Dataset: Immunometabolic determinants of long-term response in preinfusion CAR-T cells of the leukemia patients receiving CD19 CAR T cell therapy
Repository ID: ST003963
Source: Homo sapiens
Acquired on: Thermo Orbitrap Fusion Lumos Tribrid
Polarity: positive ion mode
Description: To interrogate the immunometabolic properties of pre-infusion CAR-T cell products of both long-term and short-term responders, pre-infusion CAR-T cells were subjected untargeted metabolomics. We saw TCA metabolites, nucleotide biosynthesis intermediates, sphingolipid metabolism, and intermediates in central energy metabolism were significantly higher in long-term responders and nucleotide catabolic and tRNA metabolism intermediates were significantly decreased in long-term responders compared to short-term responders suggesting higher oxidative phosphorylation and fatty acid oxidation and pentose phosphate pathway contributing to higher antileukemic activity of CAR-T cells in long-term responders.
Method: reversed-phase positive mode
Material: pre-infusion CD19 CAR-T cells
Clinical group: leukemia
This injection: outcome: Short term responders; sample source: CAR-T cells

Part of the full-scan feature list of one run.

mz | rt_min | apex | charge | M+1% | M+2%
338.3419 | 10.07 | 4.9e5 | 1 | 21 | -
205.1196 | 10.07 | 1.9e5 | - | - | -
439.3239 | 10.07 | 1.9e5 | - | - | -
203.1290 | 10.07 | 1.7e5 | - | - | -
906.7738 | 10.07 | 1.7e5 | - | - | -
290.1599 | 10.07 | 1.7e5 | - | - | -
1075.3042 | 10.07 | 1.7e5 | - | - | -
520.5091 | 10.07 | 1.7e5 | - | - | -
255.1353 | 10.07 | 1.6e5 | - | - | -
124.0914 | 10.08 | 2.4e5 | - | - | -
228.1244 | 10.08 | 1.7e5 | - | - | -
137.0820 | 10.12 | 1.1e6 | - | - | -
169.1083 | 10.12 | 7.0e5 | - | - | -
313.2740 | 10.12 | 4.1e5 | - | - | -
207.1239 | 10.12 | 2.1e5 | - | - | -
120.0556 | 10.14 | 5.8e5 | - | - | -
354.3368 | 10.14 | 3.9e5 | - | - | -
173.0821 | 10.14 | 3.9e5 | - | - | -
160.0743 | 10.14 | 2.1e5 | - | - | -
132.0555 | 10.14 | 1.8e5 | - | - | -
944.7596 | 10.14 | 1.7e5 | - | - | -
1075.3051 | 10.14 | 1.6e5 | - | - | -
385.3467 | 10.15 | 2.9e5 | - | - | -
121.1011 | 10.15 | 2.2e5 | - | - | -
141.0784 | 10.15 | 1.9e5 | - | - | -
672.5262 | 10.15 | 1.7e5 | - | - | -
617.5139 | 10.15 | 1.6e5 | - | - | -
628.4996 | 10.18 | 3.0e5 | - | - | -
906.1915 | 10.18 | 2.6e5 | - | - | -
865.7849 | 10.19 | 5.1e5 | - | - | -
123.0804 | 10.19 | 3.1e5 | - | - | -
883.6777 | 10.19 | 2.8e5 | - | - | -
256.2636 | 10.21 | 1.1e6 | 1 | 19 | -
584.4735 | 10.21 | 4.0e5 | 1 | 37 | -
308.0258 | 10.22 | 1.7e5 | - | - | -
281.0510 | 10.22 | 1.6e5 | - | - | -
313.2738 | 10.25 | 8.6e5 | 1 | 27 | -
223.0637 | 10.25 | 4.8e5 | - | - | -
691.5298 | 10.25 | 3.8e5 | - | - | -
519.1389 | 10.25 | 3.5e5 | 1 | 43 | 26
331.2844 | 10.25 | 2.8e5 | - | - | -
486.4522 | 10.25 | 2.7e5 | - | - | -
355.0701 | 10.25 | 1.5e6 | 1 | 32 | 17
540.4473 | 10.25 | 5.1e5 | 1 | 39 | -
475.2974 | 10.25 | 3.1e5 | - | - | -
792.5536 | 10.25 | 2.6e5 | 1 | 45 | -
537.1489 | 10.25 | 2.1e5 | - | - | -
452.3948 | 10.26 | 7.2e5 | 1 | 31 | -
496.4209 | 10.26 | 6.8e5 | 1 | 36 | -
408.3684 | 10.26 | 5.8e5 | 1 | 34 | -
895.7344 | 10.26 | 1.8e5 | - | - | -
367.2457 | 10.27 | 3.5e5 | - | - | -
282.2791 | 10.27 | 2.9e5 | - | - | -
327.2531 | 10.27 | 1.6e5 | - | - | -
179.1067 | 10.28 | 1.7e5 | - | - | -
125.0708 | 10.29 | 8.0e5 | - | - | -
636.4788 | 10.29 | 6.0e5 | 2 | 74 | -
121.0635 | 10.29 | 5.9e5 | - | - | -
166.0974 | 10.29 | 5.6e5 | - | - | -
114.0734 | 10.29 | 5.5e5 | - | - | -
129.0657 | 10.29 | 5.4e5 | - | - | -
245.2295 | 10.29 | 4.4e5 | - | - | -
376.3188 | 10.29 | 4.4e5 | - | - | -
897.7504 | 10.29 | 4.1e5 | - | - | -
1072.3059 | 10.29 | 3.7e5 | - | - | -
120.0111 | 10.29 | 3.1e5 | - | - | -
125.0840 | 10.29 | 3.1e5 | - | - | -
107.0603 | 10.29 | 3.1e5 | - | - | -
1075.3045 | 10.29 | 3.0e5 | - | - | -
928.2048 | 10.29 | 2.5e5 | - | - | -
364.3422 | 10.29 | 2.5e5 | - | - | -
142.1590 | 10.29 | 2.5e5 | - | - | -
905.7599 | 10.29 | 2.4e5 | - | - | -
201.0697 | 10.29 | 2.3e5 | - | - | -
942.7806 | 10.29 | 2.2e5 | - | - | -
176.1057 | 10.29 | 2.2e5 | - | - | -
943.7564 | 10.29 | 2.1e5 | 1 | 77 | -
142.0611 | 10.29 | 2.0e5 | - | - | -
200.0615 | 10.29 | 2.0e5 | - | - | -
839.6471 | 10.29 | 1.9e5 | - | - | -
329.0054 | 10.29 | 1.8e5 | - | - | -
145.0064 | 10.29 | 1.8e5 | - | - | -
154.1338 | 10.29 | 1.8e5 | - | - | -
884.6801 | 10.29 | 1.8e5 | - | - | -
801.6849 | 10.29 | 1.7e5 | - | - | -
108.0681 | 10.29 | 1.7e5 | - | - | -
135.0790 | 10.30 | 4.5e5 | - | - | -
139.0741 | 10.30 | 4.0e5 | - | - | -
336.3263 | 10.31 | 6.6e5 | 1 | 23 | -
354.3367 | 10.32 | 1.3e6 | 1 | 24 | -
395.3634 | 10.32 | 2.6e5 | - | - | -
257.2670 | 10.34 | 1.7e5 | - | - | -
286.2561 | 10.39 | 1.4e6 | - | - | -
137.0820 | 10.39 | 1.3e6 | - | - | -
164.1181 | 10.39 | 4.6e5 | - | - | -
270.2611 | 10.39 | 3.8e5 | - | - | -
123.0917 | 10.39 | 3.5e5 | - | - | -
159.0665 | 10.39 | 3.1e5 | - | - | -
227.2189 | 10.39 | 2.7e5 | - | - | -
137.1072 | 10.39 | 1.9e5 | - | - | -
120.0111 | 10.39 | 1.9e5 | - | - | -
168.1131 | 10.39 | 1.7e5 | - | - | -
228.1959 | 10.40 | 1.5e6 | - | - | -
192.1244 | 10.40 | 1.4e6 | 1 | 11 | -
150.1026 | 10.40 | 1.3e6 | 1 | 10 | -
169.1083 | 10.40 | 6.9e5 | - | - | -
209.1536 | 10.40 | 6.5e5 | - | - | -
512.4680 | 10.40 | 4.4e5 | - | - | -
486.4523 | 10.40 | 4.1e5 | - | - | -
173.1324 | 10.40 | 3.9e5 | - | - | -
208.1695 | 10.40 | 3.5e5 | - | - | -
218.1400 | 10.40 | 3.3e5 | - | - | -
191.1431 | 10.40 | 3.1e5 | - | - | -
198.1853 | 10.40 | 3.0e5 | - | - | -
325.1884 | 10.40 | 2.8e5 | - | - | -
513.4701 | 10.40 | 2.7e5 | - | - | -
258.1463 | 10.40 | 2.6e5 | - | - | -
194.1036 | 10.40 | 2.5e5 | - | - | -
270.1462 | 10.40 | 2.4e5 | - | - | -
166.1086 | 10.40 | 2.3e5 | - | - | -
212.2373 | 10.40 | 2.3e5 | - | - | -
163.1480 | 10.40 | 2.2e5 | - | - | -
257.1509 | 10.40 | 2.0e5 | - | - | -
184.1081 | 10.40 | 1.9e5 | - | - | -
242.1399 | 10.40 | 1.7e5 | - | - | -
222.1351 | 10.40 | 1.6e5 | - | - | -
170.0923 | 10.41 | 5.2e5 | - | - | -
195.0876 | 10.41 | 4.1e5 | - | - | -
683.3477 | 10.41 | 3.6e5 | - | - | -
164.0930 | 10.41 | 3.3e5 | - | - | -
242.1151 | 10.41 | 3.1e5 | - | - | -
208.1192 | 10.41 | 2.6e5 | - | - | -
205.1196 | 10.41 | 1.7e5 | - | - | -
153.0771 | 10.41 | 1.6e5 | - | - | -
125.0840 | 10.42 | 3.1e5 | - | - | -
124.0916 | 10.42 | 3.0e5 | - | - | -
741.8103 | 10.44 | 2.0e5 | - | - | -
123.0792 | 10.45 | 1.5e6 | - | - | -
175.0978 | 10.45 | 1.4e6 | 1 | 9 | -
137.0820 | 10.45 | 1.4e6 | 1 | 7 | -
179.0928 | 10.45 | 1.4e6 | - | - | -
134.0712 | 10.45 | 1.1e6 | - | - | -
138.0661 | 10.45 | 1.0e6 | - | - | -
165.0770 | 10.45 | 8.1e5 | - | - | -
152.0819 | 10.45 | 7.8e5 | - | - | -
167.0927 | 10.45 | 7.8e5 | - | - | -
109.0759 | 10.45 | 7.0e5 | - | - | -
120.0556 | 10.45 | 6.8e5 | - | - | -
154.0975 | 10.45 | 6.8e5 | - | - | -
108.0556 | 10.45 | 5.6e5 | - | - | -
173.0821 | 10.45 | 5.1e5 | - | - | -
147.0666 | 10.45 | 4.7e5 | - | - | -
177.0772 | 10.45 | 4.3e5 | - | - | -
162.0899 | 10.45 | 3.5e5 | - | - | -
168.0767 | 10.45 | 3.0e5 | - | - | -
218.1036 | 10.45 | 2.9e5 | - | - | -
160.0743 | 10.45 | 2.8e5 | - | - | -
204.0879 | 10.45 | 2.6e5 | - | - | -
174.0773 | 10.45 | 2.5e5 | - | - | -
287.2593 | 10.45 | 2.3e5 | - | - | -
150.0662 | 10.45 | 2.1e5 | - | - | -
254.1148 | 10.45 | 1.7e5 | - | - | -
174.0900 | 10.45 | 1.6e5 | - | - | -
165.1134 | 10.46 | 1.4e6 | 1 | 12 | -
190.1088 | 10.46 | 1.1e6 | 1 | 12 | -
177.1135 | 10.46 | 1.0e6 | - | - | -
200.0931 | 10.46 | 9.5e5 | - | - | -
148.0870 | 10.46 | 8.3e5 | - | - | -
189.1135 | 10.46 | 6.0e5 | - | - | -
229.1198 | 10.46 | 5.1e5 | - | - | -
216.1243 | 10.46 | 5.1e5 | - | - | -
126.0661 | 10.46 | 4.8e5 | - | - | -
183.0878 | 10.46 | 4.2e5 | - | - | -
214.1087 | 10.46 | 4.2e5 | - | - | -
193.1084 | 10.46 | 4.0e5 | - | - | -
191.1292 | 10.46 | 4.0e5 | - | - | -
139.0741 | 10.46 | 3.9e5 | - | - | -
162.1025 | 10.46 | 3.8e5 | - | - | -
191.0928 | 10.46 | 3.6e5 | - | - | -
209.1032 | 10.46 | 3.4e5 | - | - | -
121.0760 | 10.46 | 3.0e5 | - | - | -
187.0979 | 10.46 | 3.0e5 | - | - | -
220.1193 | 10.46 | 2.9e5 | - | - | -
115.0501 | 10.46 | 2.8e5 | - | - | -
255.1353 | 10.46 | 2.7e5 | - | - | -
133.0759 | 10.46 | 2.5e5 | - | - | -
284.2405 | 10.46 | 2.4e5 | - | - | -
160.0869 | 10.46 | 2.3e5 | - | - | -
228.1244 | 10.46 | 2.2e5 | - | - | -
174.1025 | 10.46 | 2.1e5 | - | - | -
146.0713 | 10.46 | 1.9e5 | - | - | -
205.1083 | 10.46 | 1.9e5 | - | - | -
192.0880 | 10.46 | 1.8e5 | - | - | -
232.1194 | 10.46 | 1.8e5 | - | - | -
253.1196 | 10.46 | 1.7e5 | - | - | -
236.1143 | 10.46 | 1.7e5 | - | - | -
186.0775 | 10.46 | 1.7e5 | - | - | -
135.0916 | 10.46 | 1.7e5 | - | - | -
617.5140 | 10.46 | 1.6e5 | - | - | -
244.1908 | 10.47 | 6.5e5 | - | - | -
